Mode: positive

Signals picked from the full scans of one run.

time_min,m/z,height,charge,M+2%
0.70,268.942,2.3e2,-,-
0.70,269.944,1.1e2,-,-
0.71,182.954,6.6e2,-,-
0.71,223.980,6.6e2,-,-
0.71,640.863,6.1e2,-,-
0.71,638.866,5.0e2,-,-
0.71,639.866,4.6e2,-,-
0.71,200.965,4.6e2,-,-
0.71,641.861,4.2e2,-,-
0.71,382.918,3.5e2,-,-
0.71,112.003,3.5e2,1,-
0.71,111.005,3.5e2,-,-
0.71,642.857,3.2e2,-,-
0.71,669.818,3.1e2,-,-
0.71,671.818,3.0e2,1,48
0.71,384.917,2.6e2,-,-
0.71,225.982,2.5e2,1,-
0.71,224.985,2.5e2,-,-
0.71,670.818,2.4e2,-,-
0.71,114.985,2.3e2,-,-
0.71,202.968,2.1e2,-,-
0.71,383.920,2.0e2,-,-
0.71,201.970,1.7e2,-,-
0.71,128.017,1.7e2,-,-
0.71,151.032,1.6e2,-,-
0.71,410.910,1.6e2,-,-
0.71,524.890,1.4e2,-,-
0.71,415.870,1.4e2,-,-
0.71,526.888,1.3e2,-,-
0.71,385.908,1.3e2,-,-
0.71,611.877,1.2e2,-,-
0.71,112.967,1.2e2,-,-
0.71,613.860,1.0e2,-,-
0.72,213.909,3.5e2,1,27
0.72,140.958,2.7e2,-,-
0.72,184.956,2.7e2,-,-
0.72,413.876,2.5e2,-,-
0.72,643.853,1.9e2,-,-
0.72,414.877,1.3e2,-,-
0.72,412.909,1.2e2,-,-
0.72,270.939,1.2e2,-,-
0.72,527.873,1.1e2,-,-
0.72,110.260,1.1e2,-,-
0.73,254.935,2.8e2,1,18
0.73,231.921,1.2e2,-,-
0.73,612.870,1.0e2,-,-
0.76,322.857,4.9e2,-,-
0.78,274.866,5.8e2,-,-
0.78,526.742,3.4e2,-,-
0.78,190.906,2.2e2,-,-
0.79,544.714,1.8e2,-,-
0.79,276.864,1.3e2,-,-
0.79,290.837,2.0e3,-,-
0.79,206.875,1.4e3,-,-
0.79,122.919,1.1e3,-,-
0.79,292.839,6.6e2,-,-
0.79,208.879,4.1e2,-,-
0.79,458.757,3.4e2,-,-
0.79,124.920,2.2e2,-,-
0.79,632.634,1.9e2,-,-
0.79,548.680,1.3e2,-,-
0.79,790.551,1.1e2,-,-
0.79,634.626,1.1e2,-,-
0.79,792.545,1.0e2,-,-
0.82,204.866,2.7e2,-,-
0.83,185.028,4.1e2,-,-
0.83,175.114,2.2e2,-,-
0.83,296.058,1.7e2,-,-
0.83,171.013,1.4e2,-,-
0.83,166.911,1.1e2,-,-
0.84,174.890,2.2e2,-,-
0.84,184.067,2.1e2,-,-
0.84,105.108,1.1e2,-,-
0.85,130.042,5.3e2,-,-
0.85,258.103,3.1e2,-,-
0.85,102.052,2.1e2,-,-
0.86,215.013,2.8e2,-,-
0.86,104.067,2.2e2,-,-
0.87,147.071,3.1e2,-,-
0.87,219.021,2.6e2,-,-
0.87,203.046,1.5e2,-,-
0.89,455.102,6.7e2,-,-
0.91,116.063,5.2e2,1,-
0.91,148.056,3.5e2,-,-
0.92,543.116,8.1e2,1,-
0.92,343.114,2.1e2,-,-
0.92,1065.280,1.5e2,-,-
0.92,783.197,1.4e2,-,-
0.92,163.057,1.2e2,-,-
0.92,1407.383,1.0e2,-,-
0.93,348.057,1.0e3,1,-
0.93,127.035,2.8e2,-,-
0.93,503.194,1.8e2,-,-
0.93,161.087,1.4e2,-,-
0.94,381.047,3.4e3,-,-
0.94,365.092,1.1e3,-,-
0.94,382.068,9.3e2,-,-
0.94,383.069,7.1e2,1,-
0.94,723.175,4.6e2,-,-
0.94,707.198,2.1e2,1,-
0.94,366.101,1.8e2,-,-
0.94,261.034,1.4e2,-,-
0.94,476.151,1.2e2,-,-
0.94,643.148,1.1e2,-,-
0.95,490.161,2.3e2,-,-
0.96,859.097,1.2e2,-,-
0.96,118.081,3.1e2,-,-
0.98,242.980,6.7e2,-,-
0.98,277.025,2.2e2,1,-
0.98,623.046,1.2e2,-,-
0.99,516.993,1.6e2,-,-
1.32,118.083,2.5e2,-,-
1.33,348.057,1.1e3,-,-
1.33,484.105,2.4e2,-,-
1.33,364.060,1.1e2,-,-
1.33,146.089,1.0e2,-,-
1.42,150.054,1.7e2,-,-
1.43,133.029,1.0e2,-,-
1.49,227.012,1.2e2,-,-
1.50,169.006,3.2e2,-,-
1.50,242.983,2.9e2,-,-
1.50,113.020,1.2e2,-,-
1.50,449.962,1.2e2,-,-
1.50,143.029,9.2e1,-,-
1.51,393.972,2.6e2,1,-
1.52,129.014,2.4e2,-,-
1.52,437.962,2.3e2,-,-
1.52,438.967,1.7e2,-,-
1.53,138.998,2.2e2,-,-
1.56,337.080,1.8e2,1,-
1.79,123.040,4.4e2,-,-
1.81,322.075,5.1e2,2,-
1.81,643.152,4.0e2,1,18
1.81,322.576,1.7e2,2,-
1.81,130.047,9.7e1,-,-
1.83,332.125,2.8e2,-,-
1.83,229.149,1.3e2,-,-
1.85,113.031,9.6e1,-,-
1.87,101.019,1.8e2,-,-
1.87,183.079,1.1e2,-,-
1.88,613.141,5.2e2,-,-
1.88,165.047,5.0e2,-,-
1.88,147.042,1.1e2,-,-
1.88,615.145,1.0e2,-,-
1.89,307.070,4.8e2,2,-
1.89,136.071,2.4e2,1,-
1.89,484.105,1.5e2,-,-
1.89,346.046,1.2e2,-,-
1.92,170.040,9.1e1,-,-
1.95,348.061,3.9e2,-,-
1.96,132.094,5.5e2,-,-
1.98,269.103,4.5e2,-,-
2.04,132.090,7.0e2,-,-
2.05,133.102,1.1e2,-,-
2.05,152.053,1.0e2,-,-
2.11,346.102,1.2e2,-,-
2.11,334.151,1.3e2,-,-
2.16,229.147,2.1e2,-,-
2.27,160.069,1.3e2,-,-
2.27,203.132,9.6e1,-,-
2.38,217.148,9.5e1,-,-
2.46,247.124,1.3e2,-,-
2.55,167.086,2.3e2,1,-
2.55,121.081,1.8e2,-,-
2.55,131.045,1.4e2,-,-
2.64,384.106,1.1e2,-,-
2.65,203.134,1.1e2,-,-
2.70,220.111,5.1e2,1,-
2.78,404.140,1.4e2,-,-
2.78,308.083,9.5e1,-,-
2.85,203.133,2.0e2,-,-
2.85,233.143,1.6e2,-,-
2.85,259.037,9.3e1,-,-
2.93,474.159,8.6e2,1,6
2.93,319.127,1.4e2,-,-
3.08,231.166,1.2e2,-,-
3.09,231.161,1.4e2,-,-
3.10,235.138,1.3e2,-,-
3.15,448.179,1.1e3,1,5
3.15,700.132,1.2e2,-,-
3.20,205.088,6.4e2,-,-
3.20,189.068,1.9e2,1,-
3.20,206.097,1.0e2,-,-
3.23,307.160,2.4e2,1,-
3.23,406.121,1.1e2,-,-
3.26,561.226,4.6e2,1,-
3.31,338.078,1.1e2,-,-
3.35,231.163,3.5e2,-,-
3.47,787.210,9.9e1,-,-
3.48,158.958,9.4e1,-,-
3.57,438.179,1.9e2,-,-
3.59,295.122,9.1e1,-,-
3.61,581.129,2.5e3,1,8
3.61,693.060,3.9e2,1,18
3.62,613.115,1.7e2,1,-
3.62,436.166,1.1e2,-,-
3.64,177.050,1.5e2,-,-
3.67,449.098,1.3e2,-,-
3.67,467.107,1.2e2,-,-
3.71,401.151,1.4e2,-,-
